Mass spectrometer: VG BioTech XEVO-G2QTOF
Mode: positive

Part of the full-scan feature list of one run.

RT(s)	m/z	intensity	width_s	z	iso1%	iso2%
116	101.024	1.1e3	2	-	-	-
116	275.562	3.8e2	1	-	-	-
117	128.070	7.0e2	1	-	-	-
117	230.982	4.1e2	2	-	-	-
117	400.218	4.5e2	2	-	-	-
117	137.060	6.7e2	1	-	-	-
117	241.154	8.0e2	2	-	-	-
117	130.047	4.9e2	1	-	-	-
118	372.115	4.3e2	1	-	-	-
118	170.046	3.9e2	1	-	-	-
119	278.128	4.0e2	0	-	-	-
119	241.156	7.5e2	4	-	-	-
119	213.128	4.4e2	1	1	14	-
120	137.064	8.6e2	5	-	-	-
120	241.154	8.2e2	1	-	-	-
120	152.057	9.2e2	2	-	-	-
121	583.165	1.0e3	2	-	-	-
121	299.116	4.0e2	1	-	-	-
121	160.079	6.1e2	2	-	-	-
121	137.045	5.9e2	1	-	-	-
122	87.100	4.4e2	2	-	-	-
122	186.957	3.9e2	5	-	-	-
122	241.151	4.6e2	1	-	-	-
123	180.090	4.2e2	1	-	-	-
123	215.140	7.7e2	3	-	-	-
124	140.036	4.1e2	1	-	-	-
124	241.155	4.5e2	4	1	28	-
124	195.069	8.3e2	2	-	-	-
124	229.156	6.4e2	4	-	-	-
124	182.985	5.2e2	1	-	-	-
125	128.951	5.2e2	3	-	-	-
125	342.142	5.3e2	3	-	-	-
127	195.070	7.4e2	2	-	-	-
127	149.064	8.2e2	2	-	-	-
127	134.060	4.0e2	1	-	-	-
127	175.086	6.7e2	3	-	-	-
127	169.977	5.5e2	2	-	-	-
127	297.102	4.1e2	1	-	-	-
127	153.042	8.8e2	3	-	-	-
128	221.092	4.2e2	1	-	-	-
128	178.050	8.7e2	3	-	-	-
128	124.040	8.5e2	3	-	-	-
128	130.050	3.9e2	3	-	-	-
128	127.041	4.4e2	1	-	-	-
128	319.046	5.3e2	1	1	24	-
129	130.966	4.9e2	5	-	-	-
129	146.043	5.1e2	2	1	19	-
129	85.029	4.1e2	1	-	-	-
129	127.039	5.3e2	3	-	-	-
129	319.049	5.2e2	2	-	-	-
129	163.060	5.2e2	2	-	-	-
129	182.987	4.2e2	1	-	-	-
130	233.984	7.1e2	3	1	19	-
130	132.104	3.9e2	1	-	-	-
131	182.987	5.0e2	1	-	-	-
131	307.108	9.2e2	1	-	-	-
131	286.092	4.2e2	1	-	-	-
131	166.088	4.4e2	1	-	-	-
131	127.040	3.9e2	1	-	-	-
132	307.098	5.1e2	1	-	-	-
133	182.986	4.5e2	1	-	-	-
133	130.050	4.1e2	2	-	-	-
133	286.140	1.0e3	4	-	-	-
133	128.951	5.4e2	3	-	-	-
133	130.965	4.6e2	2	-	-	-
133	210.053	5.0e2	1	-	-	-
134	169.978	4.2e2	2	-	-	-
134	286.143	1.1e3	1	-	-	-
134	147.045	5.6e2	1	-	-	-
134	210.047	6.7e2	3	-	-	-
135	208.060	7.0e2	2	-	-	-
135	192.066	1.0e3	2	-	-	-
135	191.034	8.6e2	3	-	-	-
135	165.056	7.2e2	1	-	-	-
135	163.039	4.1e2	1	-	-	-
136	498.138	4.7e2	1	-	-	-
136	146.062	6.0e2	1	-	-	-
136	508.205	3.9e2	0	-	-	-
136	250.096	1.2e3	1	-	-	-
136	211.082	5.5e2	2	-	-	-
136	256.998	4.4e2	1	-	-	-
136	119.053	4.4e2	3	-	-	-
136	508.199	4.1e2	1	-	-	-
136	121.087	4.4e2	3	-	-	-
136	508.213	3.9e2	1	-	-	-
137	127.039	4.5e2	1	-	-	-
137	328.199	4.1e2	1	-	-	-
137	305.121	5.8e2	2	-	-	-
137	224.079	4.4e2	2	-	-	-
137	321.095	1.0e3	0	-	-	-
137	302.120	4.2e2	1	-	-	-
138	321.098	7.6e2	2	-	-	-
138	302.123	5.3e2	4	-	-	-
138	141.960	4.0e2	2	-	-	-
138	130.051	5.1e2	1	-	-	-
139	169.977	4.2e2	2	-	-	-
139	125.024	5.1e2	3	-	-	-
139	186.958	7.8e2	5	-	-	-
139	138.055	5.7e2	2	-	-	-
139	407.162	4.6e2	3	-	-	-
140	407.154	5.8e2	1	-	-	-
140	306.043	4.6e2	1	-	-	-
140	127.040	3.9e2	3	-	-	-
141	190.127	1.2e3	3	-	-	-
142	190.089	6.5e2	1	-	-	-
142	107.051	5.6e2	1	-	-	-
142	302.119	4.3e2	1	-	-	-
142	281.105	5.1e2	1	-	-	-
142	150.067	4.7e2	1	-	-	-
142	454.171	9.1e2	3	-	-	-
142	140.071	5.4e2	1	-	-	-
143	107.050	7.0e2	2	-	-	-
143	132.055	4.1e2	1	-	-	-
143	178.051	9.3e2	4	-	-	-
143	169.979	4.0e2	1	-	-	-
144	302.126	1.0e3	3	-	-	-
144	485.211	4.6e2	3	-	-	-
144	190.090	7.5e2	1	-	-	-
145	200.092	5.7e2	2	1	24	-
145	140.070	3.9e2	2	-	-	-
145	196.062	6.2e2	2	-	-	-
145	169.977	4.9e2	3	-	-	-
146	320.135	4.2e2	1	-	-	-
146	130.966	6.0e2	2	-	-	-
146	253.077	5.0e2	1	-	-	-
146	158.082	1.1e3	5	-	-	-
146	169.051	6.1e2	1	-	-	-
146	146.061	4.9e2	2	-	-	-
147	169.049	5.7e2	1	-	-	-
147	130.049	4.4e2	1	-	-	-
147	186.953	4.8e2	2	-	-	-
147	227.102	4.2e2	1	-	-	-
147	146.059	5.4e2	1	-	-	-
147	182.984	4.5e2	4	-	-	-
147	182.988	4.2e2	1	-	-	-
148	223.056	9.3e2	2	-	-	-
148	195.123	6.1e2	2	-	-	-
148	162.056	5.9e2	2	-	-	-
148	166.089	1.1e3	1	-	-	-
148	223.051	5.9e2	1	-	-	-
148	109.029	4.5e2	1	-	-	-
148	130.969	4.7e2	1	-	-	-
148	162.053	4.2e2	1	-	-	-
148	109.026	3.9e2	1	-	-	-
149	231.050	1.1e3	3	-	-	-
149	227.105	6.7e2	2	-	-	-
149	221.092	6.1e2	1	-	-	-
149	158.079	5.7e2	1	-	-	-
149	130.965	4.2e2	1	-	-	-
149	333.056	3.9e2	2	-	-	-
149	240.049	7.6e2	1	-	-	-
149	392.105	4.4e2	1	-	-	-
149	231.054	8.1e2	1	-	-	-
149	225.079	5.1e2	1	-	-	-
150	184.098	4.3e2	2	-	-	-
151	128.951	4.6e2	4	-	-	-
151	240.052	4.6e2	2	-	-	-
151	202.106	7.8e2	2	-	-	-
151	186.956	8.0e2	3	-	-	-
151	169.978	5.8e2	5	-	-	-
151	178.050	5.0e2	1	-	-	-
151	128.147	4.8e2	1	-	-	-
152	253.063	4.2e2	1	-	-	-
152	147.050	3.9e2	0	-	-	-
152	174.132	7.1e2	2	-	-	-
153	206.045	1.2e3	3	-	-	-
153	112.077	4.3e2	1	-	-	-
153	175.116	8.4e2	1	1	14	11
153	147.046	4.3e2	1	-	-	-
153	175.115	9.6e2	1	-	-	-
154	182.984	5.1e2	3	-	-	-
154	437.153	4.0e2	1	-	-	-
155	267.135	4.3e2	1	-	-	-
155	229.149	4.2e2	1	-	-	-
155	139.087	4.0e2	2	-	-	-
155	229.155	1.1e3	2	-	-	-
155	355.112	8.8e2	3	-	-	-
155	112.076	5.6e2	3	-	-	-
155	116.070	4.5e2	1	-	-	-
155	186.959	6.2e2	1	-	-	-
155	125.024	5.0e2	2	-	-	-
155	337.105	4.4e2	1	-	-	-
156	199.060	4.8e2	3	-	-	-
158	188.111	9.6e2	2	-	-	-
158	128.951	4.9e2	3	-	-	-
158	400.139	5.8e2	1	-	-	-
159	400.151	5.3e2	3	-	-	-
159	188.111	7.9e2	1	-	-	-
159	170.103	4.8e2	1	-	-	-
160	155.071	6.9e2	1	-	-	-
160	128.952	5.2e2	3	-	-	-
160	350.069	4.9e2	1	-	-	-
160	135.102	9.9e2	3	-	-	-
160	319.140	4.8e2	1	1	22	-
161	147.044	4.7e2	4	-	-	-
161	342.213	4.3e2	3	-	-	-
161	198.076	4.9e2	2	-	-	-
161	261.061	4.5e2	0	-	-	-
162	319.136	4.7e2	1	-	-	-
162	186.956	8.8e2	2	-	-	-
